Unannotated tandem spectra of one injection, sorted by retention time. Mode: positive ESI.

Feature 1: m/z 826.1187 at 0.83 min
188.070 (33)
205.097 (8)
622.028 (100)
623.032 (14)

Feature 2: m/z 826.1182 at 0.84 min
188.070 (34)
205.097 (9)
622.029 (100)
623.032 (14)

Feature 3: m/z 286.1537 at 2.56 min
105.046 (6)
105.069 (6)
117.110 (8)
122.098 (7)
135.040 (7)
142.060 (9)
156.082 (30)
168.088 (8)
180.137 (6)
181.079 (6)
183.014 (7)
183.092 (100)
188.076 (6)
189.151 (6)
192.098 (7)
209.132 (13)
210.146 (7)
211.082 (6)
229.102 (6)
243.177 (8)
255.175 (7)
284.176 (7)

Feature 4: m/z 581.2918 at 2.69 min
102.090 (13)
118.070 (5)
168.078 (5)
177.059 (4)
184.168 (8)
200.149 (5)
209.143 (7)
213.130 (5)
299.858 (4)
309.038 (5)
311.141 (4)
318.830 (4)
333.145 (4)
353.217 (5)
440.273 (6)
441.324 (5)
475.225 (6)
501.336 (100)
502.340 (23)
503.335 (9)
581.292 (27)

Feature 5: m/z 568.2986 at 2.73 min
100.075 (14)
116.070 (7)
155.081 (37)
156.083 (9)
167.082 (9)
185.092 (43)
200.110 (5)
213.091 (12)
225.088 (70)
226.088 (7)
229.154 (41)
230.157 (6)
238.119 (5)
243.099 (46)
312.152 (9)
326.208 (39)
327.214 (7)
340.146 (18)
395.231 (6)
441.233 (11)
455.217 (8)
568.296 (100)

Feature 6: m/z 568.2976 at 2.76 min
100.076 (15)
155.082 (37)
167.082 (7)
185.092 (43)
186.094 (7)
196.061 (11)
197.090 (6)
213.085 (14)
225.087 (69)
226.089 (8)
229.154 (55)
243.097 (41)
244.099 (5)
310.140 (6)
312.158 (5)
322.138 (6)
326.208 (45)
327.211 (7)
340.150 (23)
441.235 (17)
455.214 (9)
568.298 (100)

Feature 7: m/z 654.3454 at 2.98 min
147.114 (8)
155.080 (20)
156.084 (10)
181.102 (5)
183.109 (7)
187.068 (8)
188.072 (7)
212.139 (49)
213.136 (6)
240.137 (16)
243.134 (25)
244.136 (5)
256.130 (8)
261.143 (6)
284.124 (46)
302.134 (24)
318.168 (7)
371.245 (5)
397.207 (7)
415.177 (5)
415.219 (100)
416.224 (22)

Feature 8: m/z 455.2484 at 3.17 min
139.087 (6)
185.092 (100)
186.094 (8)
213.087 (24)
296.160 (4)
324.154 (29)
325.159 (4)

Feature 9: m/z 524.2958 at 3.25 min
86.097 (8)
136.074 (42)
158.097 (10)
175.118 (31)
183.149 (100)
187.106 (15)
199.179 (12)
211.144 (30)
215.139 (9)
217.085 (11)
227.177 (12)
229.126 (16)
229.153 (10)
235.110 (11)
235.145 (8)
312.158 (14)
316.149 (14)
330.168 (10)
392.194 (23)
409.215 (11)
508.295 (27)
509.292 (13)

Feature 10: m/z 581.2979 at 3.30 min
112.083 (5)
118.088 (11)
120.080 (70)
159.077 (8)
187.073 (5)
200.102 (8)
219.151 (5)
225.171 (8)
231.115 (5)
242.196 (6)
265.153 (27)
270.192 (4)
283.160 (9)
287.217 (5)
296.127 (6)
313.234 (15)
340.671 (10)
368.192 (17)
385.218 (100)
386.220 (17)
565.308 (5)

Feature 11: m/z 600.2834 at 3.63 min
114.054 (100)
229.115 (5)
438.296 (5)
439.308 (4)
456.311 (30)
457.313 (11)
484.303 (6)
502.315 (89)
503.316 (22)
504.320 (8)
598.335 (6)
600.283 (5)

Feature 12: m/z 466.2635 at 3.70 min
110.074 (100)
114.066 (41)
118.090 (40)
130.067 (51)
141.102 (80)
145.099 (40)
156.076 (83)
157.060 (54)
210.087 (44)
219.051 (42)
244.088 (68)
282.229 (45)
286.106 (54)
288.148 (56)
291.179 (48)
299.154 (42)
313.129 (59)
337.124 (40)
370.144 (47)
370.180 (42)
445.116 (46)
464.258 (61)

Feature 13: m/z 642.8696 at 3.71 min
136.077 (30)
181.097 (21)
183.147 (20)
184.108 (22)
187.144 (34)
195.076 (42)
211.143 (32)
212.104 (29)
215.140 (25)
254.112 (20)
255.144 (32)
272.171 (27)
278.114 (26)
279.103 (18)
294.182 (36)
295.141 (100)
296.124 (27)
312.192 (22)
313.149 (19)
322.179 (16)
385.262 (21)
408.224 (22)

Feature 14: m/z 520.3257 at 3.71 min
114.055 (100)
115.059 (7)
126.022 (12)
148.003 (7)
281.226 (8)
299.236 (5)
323.234 (13)
324.237 (6)
341.250 (8)
448.248 (9)
449.254 (5)
466.262 (13)
472.310 (18)
474.320 (8)
518.310 (12)
520.324 (19)

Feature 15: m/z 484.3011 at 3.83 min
95.061 (3)
110.071 (16)
112.088 (3)
119.090 (2)
147.115 (3)
156.075 (23)
193.117 (3)
211.139 (2)
219.053 (2)
311.079 (6)
349.026 (4)
367.037 (5)
385.044 (12)
420.282 (6)
438.298 (25)
439.300 (9)
440.308 (3)
466.294 (12)
467.298 (3)
468.300 (2)
482.289 (5)
484.300 (100)

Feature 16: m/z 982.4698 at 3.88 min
227.103 (56)
229.119 (19)
259.096 (20)
298.138 (24)
356.144 (72)
357.143 (23)
376.168 (16)
387.186 (17)
425.219 (13)
455.207 (14)
473.221 (100)
474.228 (23)
500.271 (31)
520.325 (14)
536.244 (14)
684.317 (13)
694.301 (14)
695.325 (15)
797.400 (61)
798.410 (34)
972.960 (13)
973.474 (15)

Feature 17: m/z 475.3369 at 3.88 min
126.092 (12)
128.106 (17)
130.086 (58)
139.113 (12)
155.111 (18)
167.130 (13)
172.099 (26)
173.129 (22)
189.122 (52)
193.121 (17)
211.133 (51)
214.142 (16)
223.133 (15)
271.203 (93)
272.205 (23)
293.214 (100)
294.222 (12)
311.220 (15)
312.224 (14)
343.224 (47)
344.225 (20)
475.335 (22)

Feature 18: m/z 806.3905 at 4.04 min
187.144 (17)
213.159 (13)
215.106 (13)
215.136 (31)
217.085 (26)
219.148 (25)
227.065 (28)
245.077 (100)
247.142 (32)
310.211 (26)
326.134 (21)
344.147 (42)
439.221 (27)
457.228 (14)
504.276 (20)
632.335 (22)
672.297 (14)
694.279 (13)
719.361 (19)
773.349 (56)
773.845 (27)
774.336 (25)

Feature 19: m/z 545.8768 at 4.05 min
96.038 (58)
100.066 (60)
110.072 (57)
129.100 (56)
130.085 (65)
150.058 (70)
156.078 (60)
197.085 (56)
204.050 (82)
207.085 (63)
213.083 (58)
241.069 (60)
248.047 (58)
291.081 (59)
305.103 (77)
308.104 (78)
315.182 (57)
338.142 (76)
341.161 (61)
502.323 (86)
540.542 (62)
544.342 (100)

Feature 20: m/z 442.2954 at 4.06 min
121.103 (1)
183.116 (1)
440.272 (1)
442.295 (100)

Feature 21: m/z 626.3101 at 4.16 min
478.985 (5)
492.316 (4)
528.350 (6)
541.006 (12)
542.011 (7)
546.353 (5)
622.029 (7)
623.031 (100)
624.031 (36)

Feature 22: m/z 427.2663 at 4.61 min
114.058 (5)
142.078 (7)
145.101 (7)
146.113 (5)
147.118 (5)
157.100 (6)
161.134 (6)
185.132 (6)
193.119 (4)
197.133 (4)
205.103 (4)
237.156 (5)
248.175 (5)
336.235 (5)
337.247 (4)
353.244 (9)
355.262 (10)
356.260 (6)
371.263 (5)
373.278 (7)
424.284 (6)
427.267 (100)

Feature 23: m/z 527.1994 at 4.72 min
110.071 (20)
156.077 (78)
321.258 (8)
339.268 (7)
411.222 (8)
429.230 (8)
447.236 (4)
448.330 (7)
466.341 (5)
494.337 (67)
495.342 (6)
512.349 (100)
513.352 (9)
527.199 (4)

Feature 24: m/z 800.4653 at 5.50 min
409.162 (100)
410.165 (28)
411.164 (7)
413.265 (19)
414.296 (17)

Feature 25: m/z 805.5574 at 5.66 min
409.168 (4)
413.267 (100)
414.270 (21)
415.277 (11)
431.274 (5)

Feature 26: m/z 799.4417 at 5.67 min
373.272 (8)
391.282 (12)
409.167 (100)
410.172 (34)
411.173 (8)
413.269 (22)

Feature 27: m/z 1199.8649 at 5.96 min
415.281 (100)
416.285 (25)
433.291 (25)
434.296 (6)
807.572 (19)
808.576 (10)

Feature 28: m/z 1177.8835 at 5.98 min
339.268 (6)
357.278 (100)
358.282 (23)
375.289 (15)
785.591 (12)
786.595 (6)

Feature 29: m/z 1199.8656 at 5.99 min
413.266 (8)
415.281 (100)
416.285 (24)
433.292 (25)
434.295 (7)
807.573 (18)
808.575 (9)

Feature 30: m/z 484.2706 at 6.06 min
196.111 (13)
197.118 (100)
198.122 (14)
210.129 (8)
211.133 (81)
212.139 (13)
423.194 (5)
484.268 (65)

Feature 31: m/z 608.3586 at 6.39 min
107.016 (8)
133.032 (19)
150.062 (25)
157.061 (12)
175.074 (29)
179.039 (21)
193.081 (25)
197.049 (8)
207.040 (10)
244.097 (33)
245.097 (12)
256.264 (100)
257.266 (9)
361.841 (8)
367.292 (8)
388.291 (8)
389.286 (10)
399.266 (8)
430.206 (8)
441.195 (9)
453.730 (9)
482.321 (8)

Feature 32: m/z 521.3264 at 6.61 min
86.098 (5)
89.035 (5)
90.011 (5)
98.986 (5)
105.015 (4)
121.105 (5)
124.996 (11)
133.030 (8)
157.060 (13)
167.976 (5)
177.161 (4)
179.036 (9)
184.035 (5)
184.073 (100)
217.096 (4)
256.264 (42)
257.258 (5)
258.112 (5)
282.830 (4)
298.273 (5)
339.072 (4)
353.238 (4)

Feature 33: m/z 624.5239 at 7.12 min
323.256 (41)
324.258 (8)
477.988 (5)
540.005 (12)
622.027 (100)

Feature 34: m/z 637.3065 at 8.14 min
147.118 (7)
295.111 (5)
337.023 (39)
393.088 (42)
469.123 (11)
525.181 (41)
526.184 (10)
581.243 (100)
582.244 (36)
637.306 (21)

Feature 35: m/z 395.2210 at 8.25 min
116.984 (22)
140.000 (21)
142.999 (14)
145.021 (18)
148.963 (26)
157.014 (12)
170.996 (25)
173.012 (23)
174.991 (100)
177.004 (25)
181.051 (19)
185.012 (25)
187.027 (19)
189.006 (97)
191.002 (21)
191.023 (13)
193.018 (12)
195.067 (19)
199.027 (12)
203.023 (25)
347.189 (13)
367.199 (17)

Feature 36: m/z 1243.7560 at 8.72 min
138.054 (7)
144.067 (4)
145.073 (4)
186.077 (30)
204.090 (64)
264.270 (6)
366.141 (100)
366.197 (6)
367.148 (21)
471.791 (4)
506.488 (5)
536.502 (8)
537.501 (5)
1225.719 (8)

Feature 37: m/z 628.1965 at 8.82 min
167.057 (16)
168.059 (8)
223.064 (55)
224.067 (13)
225.044 (28)
226.043 (12)
267.000 (13)
281.053 (14)
285.013 (24)
286.007 (8)
299.061 (63)
300.069 (17)
303.022 (11)
355.071 (100)
356.072 (37)
357.071 (17)
359.029 (25)
360.029 (8)
371.101 (13)
373.079 (16)
429.099 (10)
625.468 (8)

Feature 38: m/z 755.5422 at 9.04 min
109.102 (25)
117.089 (50)
178.099 (25)
232.107 (29)
273.185 (31)
284.812 (36)
291.214 (31)
295.190 (27)
324.921 (26)
331.206 (30)
371.242 (48)
378.749 (25)
389.255 (43)
413.274 (28)
447.304 (52)
475.672 (27)
563.376 (100)
619.401 (30)
621.426 (71)
641.426 (43)
678.435 (28)
680.487 (30)

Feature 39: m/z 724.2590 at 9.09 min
92.030 (11)
97.066 (11)
115.078 (12)
117.094 (36)
157.124 (9)
166.126 (19)
175.131 (62)
190.905 (8)
215.168 (12)
233.175 (34)
291.218 (13)
307.107 (10)
313.200 (14)
331.217 (11)
351.225 (9)
409.274 (13)
447.285 (10)
505.330 (9)
603.403 (8)
683.235 (100)
684.234 (24)
685.227 (51)

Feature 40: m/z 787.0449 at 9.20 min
97.073 (9)
157.124 (20)
175.136 (12)
184.073 (12)
233.175 (22)
313.202 (10)
389.255 (11)
429.290 (14)
430.286 (10)
439.273 (8)
447.299 (17)
463.285 (13)
505.335 (20)
563.369 (29)
604.432 (10)
621.422 (25)
679.465 (15)
737.531 (9)
738.499 (14)
745.530 (9)
785.543 (17)
787.049 (100)

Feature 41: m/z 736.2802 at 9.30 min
117.090 (100)
175.133 (45)
233.176 (41)
389.255 (41)
409.260 (28)
409.778 (23)
438.290 (30)
447.294 (42)
467.313 (36)
496.330 (31)
496.829 (32)
505.330 (27)
525.348 (28)
554.377 (32)
554.877 (22)
563.374 (53)
583.888 (23)
584.399 (25)
612.414 (34)
621.420 (54)
641.434 (31)
679.465 (52)

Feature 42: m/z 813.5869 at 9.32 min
113.054 (29)
117.091 (88)
140.066 (30)
157.120 (35)
175.138 (75)
176.139 (27)
233.172 (64)
235.179 (37)
295.107 (26)
389.249 (74)
390.252 (36)
447.297 (53)
505.333 (100)
563.382 (33)
564.379 (48)
621.420 (41)
679.467 (87)
680.476 (32)
737.500 (50)
738.505 (36)
795.541 (42)
796.551 (44)

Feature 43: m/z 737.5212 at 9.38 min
117.090 (63)
175.133 (81)
233.175 (65)
380.244 (37)
389.251 (52)
447.296 (100)
467.308 (56)
487.326 (36)
496.334 (46)
496.830 (58)
505.333 (92)
525.352 (68)
525.848 (37)
554.374 (47)
563.379 (53)
583.393 (63)
612.415 (49)
621.424 (53)
641.940 (36)
670.458 (37)
679.460 (84)
699.982 (53)

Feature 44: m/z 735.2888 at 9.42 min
117.090 (59)
175.133 (100)
233.175 (82)
389.251 (87)
409.267 (65)
429.284 (45)
438.289 (47)
447.298 (82)
467.310 (60)
496.330 (83)
496.832 (46)
505.336 (82)
525.351 (80)
525.847 (50)
554.370 (49)
554.870 (47)
563.379 (72)
583.894 (57)
612.414 (75)
621.421 (93)
641.940 (46)
679.463 (69)

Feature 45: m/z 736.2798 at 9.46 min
117.092 (70)
175.134 (60)
233.178 (72)
389.250 (56)
409.267 (52)
438.285 (43)
447.290 (57)
467.307 (47)
467.810 (44)
496.329 (72)
505.338 (100)
525.351 (63)
525.850 (45)
554.375 (48)
554.875 (38)
563.381 (53)
583.394 (46)
612.417 (40)
621.425 (62)
641.436 (63)
670.960 (41)
679.463 (66)

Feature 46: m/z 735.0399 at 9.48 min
117.091 (74)
175.133 (50)
233.174 (100)
380.247 (44)
389.249 (45)
409.267 (47)
438.288 (61)
447.298 (87)
467.311 (38)
496.335 (59)
496.832 (43)
505.337 (93)
506.338 (36)
525.352 (48)
554.372 (61)
554.875 (48)
563.376 (76)
583.393 (41)
621.422 (57)
641.432 (36)
641.938 (49)
679.460 (71)

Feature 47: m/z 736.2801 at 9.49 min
115.077 (47)
117.091 (73)
175.134 (84)
233.175 (93)
389.252 (82)
409.268 (44)
438.290 (100)
447.295 (92)
467.311 (58)
496.332 (50)
496.837 (55)
505.337 (47)
525.349 (48)
554.373 (77)
554.874 (48)
563.375 (63)
583.393 (60)
621.416 (84)
641.436 (46)
670.460 (47)
679.463 (76)
699.472 (51)

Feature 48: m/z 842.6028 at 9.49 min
115.075 (29)
117.090 (63)
133.084 (34)
157.122 (31)
175.134 (38)
233.176 (95)
313.196 (45)
331.212 (41)
349.260 (28)
389.254 (69)
447.296 (100)
504.317 (26)
505.339 (74)
563.375 (94)
564.384 (32)
621.419 (71)
679.465 (49)
680.476 (26)
737.504 (80)
738.506 (40)
795.542 (50)
796.547 (50)

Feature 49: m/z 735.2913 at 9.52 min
117.090 (59)
157.123 (43)
175.133 (96)
233.176 (84)
291.216 (40)
351.225 (43)
380.247 (47)
389.254 (58)
409.271 (70)
438.290 (100)
447.295 (77)
467.307 (67)
496.332 (66)
505.334 (91)
525.349 (65)
554.371 (85)
554.877 (41)
563.379 (52)
583.390 (70)
621.419 (71)
670.957 (40)
679.462 (85)

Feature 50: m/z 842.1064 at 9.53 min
87.042 (39)
115.077 (45)
117.090 (44)
133.087 (49)
175.134 (99)
215.146 (38)
233.174 (45)
234.181 (46)
313.200 (51)
331.217 (60)
389.257 (70)
447.295 (100)
503.320 (44)
523.310 (41)
563.372 (49)
621.424 (36)
622.422 (35)
641.443 (40)
679.465 (75)
737.506 (64)
795.542 (54)
801.045 (36)

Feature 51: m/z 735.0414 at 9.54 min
117.091 (95)
175.134 (100)
186.123 (45)
233.177 (77)
380.247 (51)
389.253 (71)
409.268 (47)
438.287 (70)
438.790 (54)
447.298 (54)
467.310 (66)
496.331 (94)
505.338 (97)
525.353 (78)
554.380 (59)
563.376 (71)
583.391 (64)
612.414 (64)
612.921 (45)
621.421 (54)
641.943 (46)
679.463 (76)

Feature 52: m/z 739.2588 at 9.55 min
117.092 (27)
175.136 (33)
389.252 (33)
409.266 (44)
438.291 (51)
447.296 (39)
467.310 (49)
496.334 (32)
505.338 (59)
525.355 (40)
525.855 (32)
554.372 (46)
554.871 (38)
563.374 (37)
583.400 (28)
583.898 (28)
621.416 (40)
641.437 (44)
679.464 (52)
699.479 (26)
737.504 (55)
739.258 (100)

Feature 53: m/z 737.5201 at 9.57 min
117.092 (72)
157.123 (42)
175.135 (49)
389.254 (62)
409.269 (60)
409.770 (41)
438.288 (62)
447.295 (86)
467.312 (49)
496.331 (55)
496.834 (60)
505.340 (72)
525.351 (84)
554.371 (69)
563.379 (73)
583.397 (70)
583.893 (43)
612.419 (45)
621.421 (59)
641.435 (72)
670.451 (39)
679.460 (100)

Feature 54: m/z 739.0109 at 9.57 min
175.133 (30)
233.177 (26)
380.245 (27)
389.249 (28)
409.269 (31)
438.289 (26)
438.789 (24)
447.297 (33)
467.307 (30)
496.332 (39)
505.337 (35)
525.352 (39)
525.855 (27)
554.373 (47)
563.381 (38)
583.395 (27)
612.413 (32)
612.913 (24)
621.419 (33)
679.466 (45)
737.502 (45)
739.012 (100)

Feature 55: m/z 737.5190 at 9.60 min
117.091 (81)
175.133 (80)
233.176 (79)
389.254 (65)
409.268 (65)
438.292 (55)
447.293 (96)
467.309 (70)
496.331 (95)
496.831 (57)
505.335 (73)
525.350 (63)
525.853 (42)
554.375 (100)
554.874 (44)
563.379 (64)
583.395 (80)
583.893 (68)
612.414 (59)
621.422 (76)
641.436 (64)
679.462 (85)

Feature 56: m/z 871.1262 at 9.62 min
115.075 (29)
117.091 (48)
157.123 (62)
175.134 (100)
176.134 (23)
215.143 (33)
233.174 (95)
371.239 (21)
389.257 (56)
447.294 (96)
505.334 (79)
506.347 (31)
563.373 (61)
621.418 (68)
622.417 (27)
679.471 (41)
680.463 (30)
737.502 (86)
738.502 (44)
795.534 (33)
853.596 (24)
854.603 (23)

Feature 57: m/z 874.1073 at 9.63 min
115.076 (5)
117.092 (8)
157.103 (5)
175.133 (17)
233.176 (17)
313.201 (6)
331.205 (6)
371.245 (5)
389.253 (6)
447.291 (7)
505.335 (14)
563.380 (14)
621.416 (13)
622.426 (5)
679.460 (9)
680.473 (5)
737.510 (9)
795.546 (13)
833.831 (6)
853.594 (7)
872.587 (5)
874.106 (100)

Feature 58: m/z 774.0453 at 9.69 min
175.133 (41)
223.059 (26)
233.174 (27)
255.161 (15)
281.049 (28)
285.009 (22)
299.063 (39)
355.071 (100)
356.070 (18)
359.031 (28)
371.098 (15)
389.252 (23)
415.040 (15)
419.257 (16)
429.082 (20)
447.297 (20)
505.335 (16)
510.339 (16)
563.380 (17)
627.920 (16)
656.445 (15)
738.760 (21)

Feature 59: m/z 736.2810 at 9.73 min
117.091 (66)
175.133 (80)
233.175 (87)
380.247 (58)
389.254 (78)
409.270 (82)
438.290 (96)
447.297 (88)
467.311 (94)
496.330 (71)
496.833 (54)
505.337 (100)
525.354 (80)
525.853 (54)
554.374 (83)
563.381 (70)
583.394 (88)
612.417 (70)
612.915 (59)
621.421 (80)
641.435 (64)
679.464 (81)

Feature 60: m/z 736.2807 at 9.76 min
117.092 (47)
175.132 (52)
233.175 (59)
380.245 (38)
389.255 (48)
409.270 (50)
438.288 (81)
447.293 (83)
467.309 (56)
496.331 (92)
505.337 (65)
525.352 (100)
525.852 (39)
554.373 (59)
563.380 (46)
583.393 (60)
583.893 (41)
612.415 (58)
621.417 (63)
641.437 (59)
670.459 (43)
679.463 (77)

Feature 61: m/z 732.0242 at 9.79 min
115.076 (33)
117.091 (91)
157.124 (38)
175.134 (92)
233.174 (80)
255.161 (30)
291.217 (36)
389.249 (82)
409.269 (30)
438.291 (40)
447.294 (100)
467.311 (44)
496.328 (57)
505.337 (92)
525.352 (70)
554.372 (50)
563.381 (85)
564.381 (31)
583.393 (39)
612.417 (39)
621.420 (89)
679.462 (69)

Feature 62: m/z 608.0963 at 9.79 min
82.947 (24)
115.970 (21)
124.071 (21)
166.134 (22)
233.168 (30)
282.287 (25)
316.936 (19)
331.208 (54)
371.240 (41)
380.245 (64)
389.253 (86)
390.266 (25)
447.297 (100)
448.301 (33)
458.805 (23)
503.317 (25)
505.341 (55)
506.332 (23)
545.905 (19)
563.381 (76)
605.388 (19)
605.441 (21)

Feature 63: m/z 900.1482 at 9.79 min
117.092 (47)
157.102 (20)
157.131 (20)
175.134 (86)
233.175 (68)
291.220 (20)
371.244 (38)
389.249 (35)
447.295 (100)
505.334 (48)
561.359 (19)
563.379 (31)
564.375 (20)
621.422 (50)
679.465 (48)
680.478 (30)
737.496 (48)
738.519 (20)
795.557 (48)
796.568 (21)
853.590 (45)
856.345 (20)

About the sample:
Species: Mus musculus
Mass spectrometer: impact
Health: healthy
Method: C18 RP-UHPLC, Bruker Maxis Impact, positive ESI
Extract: methanol-water (1:1)
Material: caecum tissue
Project: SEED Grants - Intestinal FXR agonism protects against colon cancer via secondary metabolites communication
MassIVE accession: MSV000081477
